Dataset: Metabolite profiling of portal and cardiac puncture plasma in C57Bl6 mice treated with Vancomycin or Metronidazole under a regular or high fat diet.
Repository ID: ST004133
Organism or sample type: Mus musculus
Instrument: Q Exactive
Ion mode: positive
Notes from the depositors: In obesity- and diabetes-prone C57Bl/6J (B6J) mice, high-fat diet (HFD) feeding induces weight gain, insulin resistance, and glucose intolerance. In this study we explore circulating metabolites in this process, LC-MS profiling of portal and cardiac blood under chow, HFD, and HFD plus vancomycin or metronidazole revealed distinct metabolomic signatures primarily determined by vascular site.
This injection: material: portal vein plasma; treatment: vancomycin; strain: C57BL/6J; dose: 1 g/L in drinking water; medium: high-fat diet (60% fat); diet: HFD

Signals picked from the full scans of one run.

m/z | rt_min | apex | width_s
134.057 | 8.08 | 1.7e5 | 3
120.002 | 8.08 | 8.5e5 | 2
116.034 | 8.08 | 6.1e5 | 4
138.015 | 8.08 | 2.7e5 | 3
88.039 | 8.08 | 2.2e5 | 5
780.544 | 8.08 | 1.9e5 | 5
131.044 | 8.09 | 1.3e6 | 2
478.060 | 8.09 | 5.5e5 | 4
354.137 | 8.09 | 2.6e5 | 3
135.976 | 8.09 | 2.1e5 | 5
156.039 | 8.09 | 2.1e5 | 3
500.042 | 8.09 | 1.8e5 | 3
522.354 | 8.10 | 2.4e5 | 4
114.066 | 8.10 | 2.1e5 | 6
213.037 | 8.10 | 1.8e5 | 3
358.206 | 8.10 | 1.7e5 | 5
211.043 | 8.10 | 1.6e5 | 4
131.089 | 8.10 | 1.4e6 | 3
421.038 | 8.10 | 8.9e5 | 3
175.082 | 8.10 | 6.7e5 | 3
259.090 | 8.10 | 2.4e5 | 3
782.561 | 8.10 | 1.6e5 | 4
152.067 | 8.11 | 7.4e5 | 3
84.080 | 8.11 | 3.3e5 | 3
239.147 | 8.11 | 2.0e5 | 27
367.988 | 8.11 | 1.8e6 | 6
233.075 | 8.11 | 5.4e5 | 11
427.300 | 8.11 | 3.6e5 | 6
323.999 | 8.11 | 1.6e5 | 6
171.148 | 8.12 | 1.1e6 | 16
344.011 | 8.12 | 1.1e6 | 6
383.962 | 8.12 | 4.3e5 | 6
214.084 | 8.12 | 2.7e5 | 2
302.017 | 8.12 | 6.2e5 | 6
389.970 | 8.12 | 2.7e5 | 6
368.991 | 8.13 | 2.1e5 | 6
391.064 | 8.13 | 1.8e5 | 6
345.136 | 8.13 | 7.6e5 | 4
102.127 | 8.13 | 2.6e6 | 2
496.301 | 8.13 | 5.5e5 | 10
182.984 | 8.15 | 3.8e5 | 15
496.802 | 8.15 | 2.8e5 | 6
151.143 | 8.16 | 1.4e6 | 3
195.122 | 8.16 | 6.1e5 | 27
84.044 | 8.17 | 8.1e5 | 1
146.979 | 8.17 | 1.9e5 | 21
169.049 | 8.17 | 1.8e5 | 1
509.309 | 8.18 | 3.5e5 | 4
141.958 | 8.18 | 2.5e5 | 9
514.058 | 8.18 | 2.2e5 | 3
418.294 | 8.18 | 1.9e5 | 4
127.049 | 8.18 | 1.1e6 | 3
492.075 | 8.18 | 8.2e5 | 4
467.230 | 8.18 | 1.6e5 | 4
489.167 | 8.19 | 3.1e5 | 4
302.157 | 8.19 | 3.8e5 | 3
170.055 | 8.19 | 3.7e5 | 5
203.113 | 8.19 | 3.4e5 | 4
186.028 | 8.19 | 2.3e5 | 4
70.065 | 8.20 | 1.5e6 | 1
244.585 | 8.20 | 7.8e5 | 4
171.075 | 8.20 | 7.1e5 | 4
191.039 | 8.20 | 2.3e6 | 6
84.044 | 8.20 | 2.2e6 | 1
101.070 | 8.20 | 1.4e6 | 4
247.165 | 8.20 | 1.1e6 | 10
488.164 | 8.20 | 1.1e6 | 3
526.120 | 8.20 | 3.5e5 | 4
116.064 | 8.20 | 2.6e5 | 1
241.078 | 8.20 | 2.4e5 | 3
510.146 | 8.20 | 2.1e5 | 5
272.206 | 8.20 | 2.0e5 | 7
126.054 | 8.20 | 1.9e5 | 29
148.073 | 8.21 | 1.3e6 | 3
116.065 | 8.21 | 6.5e5 | 2
219.096 | 8.21 | 1.2e6 | 4
207.013 | 8.21 | 1.0e6 | 5
102.054 | 8.21 | 2.6e5 | 4
290.157 | 8.22 | 2.3e6 | 3
167.021 | 8.22 | 1.4e6 | 5
315.125 | 8.22 | 1.1e6 | 5
148.081 | 8.22 | 3.2e5 | 3
222.987 | 8.22 | 2.8e5 | 4
192.042 | 8.22 | 1.6e5 | 3
168.005 | 8.22 | 4.5e5 | 4
337.107 | 8.22 | 3.6e5 | 5
527.139 | 8.22 | 2.2e5 | 3
245.087 | 8.22 | 1.9e5 | 4
375.062 | 8.22 | 1.8e5 | 4
203.138 | 8.22 | 9.7e5 | 3
291.161 | 8.23 | 4.1e5 | 3
269.692 | 8.23 | 2.3e5 | 2
157.096 | 8.23 | 2.2e5 | 1
359.088 | 8.23 | 4.4e5 | 4
461.069 | 8.23 | 2.4e5 | 5
128.070 | 8.23 | 2.1e5 | 28
114.066 | 8.23 | 1.9e5 | 9
231.132 | 8.24 | 4.6e5 | 3
124.086 | 8.25 | 1.6e5 | 8
176.007 | 8.25 | 2.6e5 | 3
160.034 | 8.26 | 1.7e6 | 3
138.052 | 8.26 | 1.9e6 | 2
151.096 | 8.26 | 3.8e5 | 27
240.100 | 8.26 | 3.4e5 | 4
217.128 | 8.27 | 5.8e5 | 3
360.135 | 8.27 | 3.7e5 | 3
154.026 | 8.27 | 2.9e5 | 2
518.816 | 8.28 | 4.6e5 | 7
276.178 | 8.28 | 2.8e5 | 3
207.164 | 8.28 | 1.9e5 | 3
222.015 | 8.28 | 2.5e5 | 3
240.179 | 8.29 | 1.7e5 | 3
90.054 | 8.30 | 9.2e5 | 7
220.018 | 8.30 | 6.3e5 | 4
117.101 | 8.30 | 2.4e5 | 3
100.075 | 8.30 | 2.3e5 | 5
249.106 | 8.30 | 2.2e5 | 4
531.322 | 8.31 | 1.6e5 | 3
148.113 | 8.32 | 2.1e5 | 6
243.182 | 8.33 | 1.2e6 | 4
245.179 | 8.33 | 4.0e5 | 3
207.205 | 8.34 | 1.0e6 | 2
106.111 | 8.34 | 1.1e6 | 4
106.113 | 8.34 | 5.8e5 | 5
199.156 | 8.34 | 2.9e5 | 4
244.185 | 8.35 | 1.8e5 | 2
123.080 | 8.36 | 2.4e5 | 29
90.976 | 8.36 | 2.4e5 | 11
365.114 | 8.37 | 2.2e6 | 4
126.054 | 8.37 | 1.8e5 | 17
144.981 | 8.39 | 3.1e5 | 19
540.327 | 8.39 | 1.3e6 | 6
357.294 | 8.40 | 6.6e5 | 4
136.047 | 8.40 | 1.3e6 | 1
90.054 | 8.40 | 8.4e5 | 1
385.289 | 8.40 | 6.4e5 | 4
276.142 | 8.40 | 5.4e5 | 3
133.079 | 8.41 | 2.2e6 | 1
105.110 | 8.41 | 2.3e6 | 2
133.073 | 8.41 | 9.3e5 | 1
288.142 | 8.42 | 1.8e5 | 4
143.958 | 8.43 | 5.5e5 | 12
132.065 | 8.43 | 3.1e5 | 4
142.990 | 8.43 | 2.5e5 | 11
90.054 | 8.43 | 1.8e6 | 2
750.416 | 8.43 | 2.3e5 | 3
235.091 | 8.43 | 1.7e5 | 3
133.073 | 8.44 | 2.7e6 | 2
375.713 | 8.44 | 1.3e6 | 4
496.337 | 8.44 | 1.8e5 | 15
264.141 | 8.44 | 2.6e5 | 5
275.026 | 8.44 | 1.8e5 | 3
176.040 | 8.45 | 4.7e5 | 5
171.035 | 8.45 | 2.4e5 | 6
163.122 | 8.45 | 1.8e5 | 5
678.330 | 8.45 | 5.3e5 | 4
234.000 | 8.45 | 3.5e5 | 4
163.964 | 8.45 | 1.7e5 | 11
90.054 | 8.46 | 2.3e6 | 1
140.995 | 8.46 | 7.0e5 | 11
161.969 | 8.46 | 3.0e5 | 11
525.282 | 8.46 | 2.7e5 | 4
185.988 | 8.46 | 2.5e5 | 11
438.176 | 8.46 | 2.4e5 | 4
155.055 | 8.46 | 2.1e5 | 4
547.264 | 8.46 | 9.9e5 | 4
114.066 | 8.46 | 6.6e5 | 6
307.108 | 8.46 | 3.0e5 | 3
141.982 | 8.46 | 2.6e5 | 10
301.099 | 8.46 | 2.5e5 | 4
137.051 | 8.46 | 2.4e5 | 5
286.123 | 8.46 | 1.8e5 | 4
186.980 | 8.47 | 1.6e6 | 12
205.081 | 8.47 | 5.8e5 | 4
145.954 | 8.47 | 3.8e5 | 9
172.030 | 8.47 | 3.4e5 | 7
152.021 | 8.47 | 2.8e5 | 7
432.168 | 8.47 | 2.2e5 | 3
139.987 | 8.47 | 5.6e5 | 12
90.054 | 8.48 | 1.9e6 | 2
131.533 | 8.48 | 2.6e5 | 9
132.531 | 8.48 | 1.6e5 | 3
111.020 | 8.48 | 3.3e5 | 7
102.127 | 8.49 | 2.6e6 | 7
181.987 | 8.49 | 1.8e5 | 17
190.118 | 8.50 | 2.9e5 | 4
176.099 | 8.50 | 2.1e5 | 2
100.111 | 8.50 | 1.9e5 | 10
188.977 | 8.50 | 2.4e5 | 12
518.315 | 8.50 | 2.0e5 | 7
189.122 | 8.51 | 8.7e5 | 4
226.011 | 8.51 | 6.4e5 | 12
583.400 | 8.51 | 1.7e5 | 4
257.201 | 8.51 | 1.0e6 | 4
329.152 | 8.52 | 6.5e5 | 2
220.065 | 8.52 | 3.5e5 | 4
177.099 | 8.52 | 2.7e5 | 4
373.178 | 8.52 | 1.9e5 | 2
211.104 | 8.52 | 1.9e5 | 2
409.112 | 8.52 | 1.9e5 | 13
